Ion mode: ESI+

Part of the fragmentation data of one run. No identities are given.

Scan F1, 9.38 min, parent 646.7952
247.827,999|175.131,918|193.773,621|426.845,594|
644.314,594|291.149,580|561.380,580|351.731,554|
644.947,513|81.032,500|233.174,486|643.111,486|
195.134,472|117.096,459|587.430,459|305.880,446|
390.258,446|643.762,446|162.036,419

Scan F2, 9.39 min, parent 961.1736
961.167,999|959.666,126|959.173,74|957.673,56|
958.199,52|958.682,51|958.634,44|956.698,42|
958.339,42|447.288,39|728.826,36|958.047,33|
192.100,31|953.638,30|957.222,29|958.117,29|
777.011,28|879.067,28|334.164,26|957.175,26|
878.071,25|873.630,24|724.318,23|733.447,23|
738.490,23|794.613,23|874.269,23|957.766,23|
133.080,22|117.095,21|563.371,21|481.350,20|
926.357,20|244.166,20|252.158,20|418.249,20

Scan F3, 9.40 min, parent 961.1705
961.163,999|959.648,185|958.686,90|958.131,70|
957.666,69|957.987,43|215.130,40|958.336,40|
880.662,35|959.051,34|197.120,33|875.095,32|
190.900,30|574.462,30|844.076,30|925.040,30|
958.204,30|853.560,30|311.302,29|310.274,28|
903.648,28|879.583,27|879.956,27|959.186,27|
277.212,26|547.206,26|938.303,26|117.090,25|
956.948,25|789.021,25|879.129,25|643.300,24|
690.419,24|930.198,24|930.624,24|527.131,23

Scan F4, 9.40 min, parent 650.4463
648.105,999|648.440,817|648.774,525|647.442,74|
647.775,42|647.524,39|647.987,26|647.949,26|
646.849,25|647.348,23|648.365,22|623.438,21|
312.308,19|367.116,19|367.282,18|175.128,16|
325.216,16|648.263,16|364.245,16|543.400,16|
643.875,16|645.395,16|244.165,15|643.605,15|
149.134,15|173.089,15|636.552,15|108.085,14|
607.247,14|603.828,14

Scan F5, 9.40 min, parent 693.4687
693.470,999|690.496,684|691.455,482|691.790,438|
691.968,415|691.505,365|691.553,264|690.990,247|
311.305,219|263.235,208|494.009,208|689.523,208|
323.256,202|689.989,202|691.093,196|307.260,191|
496.477,191|642.762,191|690.111,191|366.278,185|
79.055,180|562.356,180|675.445,180|124.089,174|
190.896,174|412.359,174|115.074,157|582.347,157|
95.085,151|358.810,151|377.219,151|621.418,151|
309.272,146|326.299,146

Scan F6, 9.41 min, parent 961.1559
961.167,999|959.650,109|958.697,102|957.671,81|
957.996,81|958.160,75|793.615,57|959.218,44|
763.487,41|959.149,38|880.087,35|908.606,35|
959.385,35|793.573,34|958.490,34|958.971,33|
471.222,32|458.809,30|957.202,29|393.220,28|
876.583,28|952.990,28|957.749,28|186.120,27|
878.587,27|505.341,26|959.570,26|283.037,25|
349.262,25|487.345,25|455.296,24|648.119,24|
944.121,24|175.133,23|648.444,23|792.595,23

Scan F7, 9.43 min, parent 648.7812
648.778,999|215.146,190|645.471,165|117.089,91|
646.750,85|500.310,80|247.829,78|628.989,78|
244.166,72|233.174,68|245.017,64|315.992,63|
422.302,63|646.931,63|115.071,61|166.127,61|
252.912,59|645.404,59|645.553,59|644.745,57|
647.278,57

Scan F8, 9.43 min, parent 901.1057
897.655,999|898.651,841|899.138,756|898.121,731|
81.068,585|897.598,585|309.280,524|895.209,451|
133.083,439|693.089,426|311.307,414|285.175,390|
849.529,390|857.972,390|897.265,390|817.062,378|
81.032,366|157.122,366|802.817,366|836.026,366|
882.053,366|250.138,353|389.269,353|838.100,353|
862.285,353|125.100,341|312.305,341|783.561,341|
167.103,329|665.711,329|749.009,329|881.487,329|
89.061,317|666.405,317|756.443,317|853.618,317

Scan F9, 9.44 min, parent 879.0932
879.081,999|309.281,673|876.610,604|875.574,430|
877.052,395|876.081,284|718.426,271|649.091,257|
512.674,250|90.054,243|875.657,243|307.265,236|
375.129,229|876.751,229|151.114,222|744.173,222|
247.817,215|826.583,215|89.059,208|801.034,208|
101.096,201|573.322,201|874.661,201|311.293,194|
771.096,194|799.510,194|221.096,187|275.222,187|
300.213,187|322.734,180

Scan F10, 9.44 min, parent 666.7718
666.771,999|311.302,506|439.232,375|663.501,375|
551.323,329|664.939,276|664.451,256|665.128,256|
541.502,250|664.519,250|660.792,237|641.939,230|
81.034,217|149.045,217|648.400,210|440.954,204|
130.100,184|199.150,184|332.215,184|495.297,184|
108.082,177|340.280,177|251.123,171|253.203,171|
291.149,171|311.190,171|411.208,171|359.175,164|
664.398,164|133.087,158|284.295,158|479.205,158

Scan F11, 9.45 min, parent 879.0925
879.094,999|877.585,544|876.614,412|875.564,386|
875.647,333|870.957,312|876.084,296|877.101,269|
875.169,248|200.115,222|403.251,222|387.785,217|
486.292,211|309.268,206|310.291,201|419.967,201|
283.257,196|817.852,196|163.080,180|608.321,180|
840.589,174|860.661,174|595.412,169|796.031,169|
823.513,169|824.492,169|178.095,164|181.081,164|
796.528,164|307.272,159|312.298,159|815.967,159|
211.146,153|255.140,153|877.212,153|178.115,148

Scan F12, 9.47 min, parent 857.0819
857.083,999|855.574,648|853.647,512|853.589,342|
309.275,316|855.249,291|854.591,286|307.264,271|
133.086,246|854.081,226|854.863,226|553.281,201|
283.264,196|571.357,196|641.420,196|855.096,186|
89.058,181|817.164,171|267.277,166|387.326,166|
410.767,166|853.062,166|183.186,161|281.251,161|
332.265,161|335.187,161|854.774,161|774.500,156|
775.533,156|831.597,156|234.147,151|311.272,151|
519.350,151|776.540,151|787.011,151|826.056,151

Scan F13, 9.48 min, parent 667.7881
667.786,999|665.530,206|665.432,161|665.566,145|
307.266,112|666.112,100|233.178,92|660.511,79|
295.197,77|664.378,71|664.437,69|331.190,64|
660.772,59|227.811,58|252.264,58|608.383,58|
258.174,56|337.347,56|117.092,54|335.129,54|
95.088,53|151.081,53|664.599,53|166.130,51|
282.247,51

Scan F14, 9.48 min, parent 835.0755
835.070,999|832.067,324|311.296,308|832.596,265|
832.556,232|831.551,202|309.309,189|831.063,185|
833.549,185|661.794,156|309.275,149|833.046,149|
832.466,129|832.370,122|374.718,116|547.372,116|
747.507,116|265.245,109|466.295,109|482.844,109|
692.439,109|81.032,106|584.856,106|251.152,103|
277.142,103|309.169,103|575.321,103|298.197,96|
562.849,96|213.114,93|526.670,93|717.497,93|
831.888,89|833.091,89|833.435,89|570.043,86

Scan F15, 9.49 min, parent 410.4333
149.132,999|251.901,999|151.151,891|164.119,864|
161.097,810|79.056,783|309.035,756|158.152,729|
359.233,729|85.105,702|131.084,675|97.100,648|
316.200,648|279.138,621|355.249,594|141.092,567|
96.090,540|135.114,540|214.248,540|109.059,513|
142.073,513|163.111,513|215.139,513|351.183,513|
391.155,513|164.076,486|257.047,486|363.226,486|
209.072,459|241.097,459|408.457,459|173.135,432|
186.183,432|242.120,432|408.425,432

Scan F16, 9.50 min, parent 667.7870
667.787,999|665.532,210|665.437,174|186.126,87|
664.450,77|665.943,63|175.130,56|664.938,56|
301.079,54|295.192,50|309.274,50|660.128,46|
233.178,45|305.866,45|664.547,45|287.189,44|
666.203,42|398.334,40|571.467,40|620.390,40|
663.458,40|664.498,40|665.347,40|117.077,39|
389.240,39|410.305,39|552.331,39|340.223,38

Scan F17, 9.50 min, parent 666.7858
666.779,999|267.180,171|247.827,150|663.472,147|
665.179,147|438.286,139|664.411,139|664.463,134|
166.129,126|383.134,124|227.809,113|248.163,110|
389.249,105|381.234,103|416.289,103|337.230,100|
624.124,100|621.406,97|624.378,95|235.156,92|
247.154,92|305.877,92|617.878,92|123.116,84|
272.176,84|228.136,79|272.875,79|496.337,79|
551.326,76

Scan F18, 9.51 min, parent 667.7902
667.786,999|665.454,148|665.531,77|186.142,61|
186.118,60|117.091,58|634.604,52|389.275,50|
652.616,50|175.136,45|243.162,45|505.337,45|
267.851,44|664.961,44|387.231,41|602.517,41|
248.170,40|255.145,38|664.437,38|291.208,36|
525.345,36|147.098,35|371.745,35|379.240,35|
379.324,35|584.409,35|123.083,34|325.225,34|
345.230,34|496.329,34|310.865,33

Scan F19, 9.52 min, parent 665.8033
186.124,999|663.474,712|244.169,699|195.162,624|
607.377,624|185.118,599|663.420,599|439.200,549|
81.028,537|117.092,524|439.128,487|369.210,437|
662.386,437|223.149,425|325.137,425|498.385,412|
233.175,400|247.169,400|325.883,400|363.244,387|
517.823,387|662.452,387|300.144,375|571.411,375|
660.808,375

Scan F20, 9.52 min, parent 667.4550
667.453,999|175.134,61|117.095,55|665.571,53|
665.472,51|665.804,37|233.167,27|664.437,27|
101.097,26|108.087,23|248.157,21|284.811,20|
665.951,20|648.443,20|247.830,19|371.233,19|
505.339,19|601.988,19|608.397,18|665.331,18

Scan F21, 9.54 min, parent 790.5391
790.539,999|787.536,190|786.551,171|788.547,155|
311.294,153|309.274,138|789.029,124|788.063,111|
513.344,87|787.631,87|782.728,83|307.258,78|
495.341,76|251.125,72|375.195,72|441.173,70|
419.214,68|524.850,68|293.131,66|787.036,66|
193.126,64|386.227,64|418.306,64|496.347,64|
750.045,64|310.287,62|493.329,62|683.056,62|
115.071,58|549.783,58|165.122,56|217.093,56|
664.179,54|734.453,54|741.524,54|130.095,52

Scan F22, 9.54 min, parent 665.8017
247.830,999|117.089,960|663.428,950|638.756,637|
175.132,607|383.149,548|662.758,509|389.254,450|
438.773,450|621.411,411|286.858,362|495.263,362|
555.388,362|101.096,353|271.151,353|449.321,353|
228.813,343|255.153,333|438.299,333|545.359,333|
662.521,333|516.847,323

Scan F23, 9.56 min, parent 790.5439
790.537,999|788.543,189|788.068,148|786.558,140|
309.275,135|789.017,135|787.999,127|787.042,125|
621.408,106|270.152,93|311.288,91|668.441,88|
101.058,86|779.021,86|126.083,83|200.785,83|
263.241,78|788.619,78|562.155,73|752.773,73|
307.258,70|410.399,70|335.297,67|366.250,67|
424.265,67|500.396,67|554.359,67|565.385,67|
786.626,67

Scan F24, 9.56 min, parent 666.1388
175.134,999|663.458,965|247.833,775|186.124,685|
664.474,617|255.160,595|664.430,561|573.539,516|
663.568,471|666.141,471|81.030,449|551.350,449|
629.329,426|213.116,404|108.086,393|664.538,393|
305.129,382|663.969,382|115.074,370|133.085,370|
331.218,370|572.609,359|197.180,337|313.205,337|
367.311,337|409.769,337

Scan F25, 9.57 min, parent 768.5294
768.528,999|766.053,214|766.535,189|309.278,147|
311.293,122|765.529,113|766.161,70|699.985,65|
87.045,62|765.035,61|764.819,60|485.293,56|
388.282,51|133.083,45|352.237,45|291.208,43|
377.238,42|166.128,41|325.892,41|186.118,40|
593.710,40|690.945,40|227.138,38|293.196,38|
343.248,38|195.146,37|637.322,37|739.007,37|
130.096,36|753.631,36

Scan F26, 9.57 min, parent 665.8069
663.461,999|439.202,787|267.176,767|551.325,767|
327.075,686|81.033,596|505.333,545|175.138,515|
87.043,474|387.260,474|554.381,444|495.271,414|
467.309,383|583.387,383|552.312,373|642.443,373|
186.126,363|524.330,363|409.756,343|658.328,333|
247.158,323|305.865,323|608.382,323

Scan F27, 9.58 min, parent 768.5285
768.532,999|766.046,129|766.531,117|309.282,72|
765.497,69|766.624,68|765.602,62|308.263,61|
115.076,49|325.271,49|313.277,47|748.547,45|
311.304,43|485.287,43|766.152,43|273.195,42|
460.227,42|764.966,42|765.036,39|349.351,37|
509.399,37|651.634,37|543.707,36|175.129,35|
131.107,33|629.402,33|109.108,32|435.276,32|
681.454,32|157.127,31|344.294,31|604.531,31|
737.988,31

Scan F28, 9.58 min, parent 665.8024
663.458,999|215.146,643|81.030,593|495.265,576|
117.090,500|255.160,457|286.856,432|545.366,432|
439.184,423|305.867,415|99.080,390|325.219,390|
233.177,364|448.294,347|496.268,339|595.503,322|
665.800,322|157.103,313|187.122,313|173.121,305|
344.896,305|445.279,305|648.429,305|652.295,296|
662.939,288

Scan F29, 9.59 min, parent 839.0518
839.048,999|836.571,305|835.556,260|835.064,200|
837.542,200|309.280,195|837.245,152|606.834,121|
836.043,113|760.506,107|835.882,107|311.301,104|
331.178,102|647.749,102|837.081,102|173.163,99|
186.129,99|291.219,99|283.264,96|307.265,96|
445.278,96|834.891,96|837.015,96|83.085,93|
165.096,93|505.464,93|835.662,93|836.926,93|
101.100,90|438.773,90|541.842,90|191.177,87|
351.742,87|554.366,87|786.042,87

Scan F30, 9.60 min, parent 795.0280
795.032,999|309.285,367|793.507,268|791.545,244|
792.553,236|791.511,193|791.607,193|791.046,161|
311.300,129|792.171,121|117.091,115|127.076,104|
793.011,104|233.175,102|438.309,102|632.395,96|
786.028,96|345.314,94|278.152,86|791.220,86|
181.084,83|416.292,83|629.343,75|790.548,75|
81.028,72|157.123,72|623.473,72|753.240,72|
758.255,72|310.295,70|348.188,70|624.461,70|
648.335,67
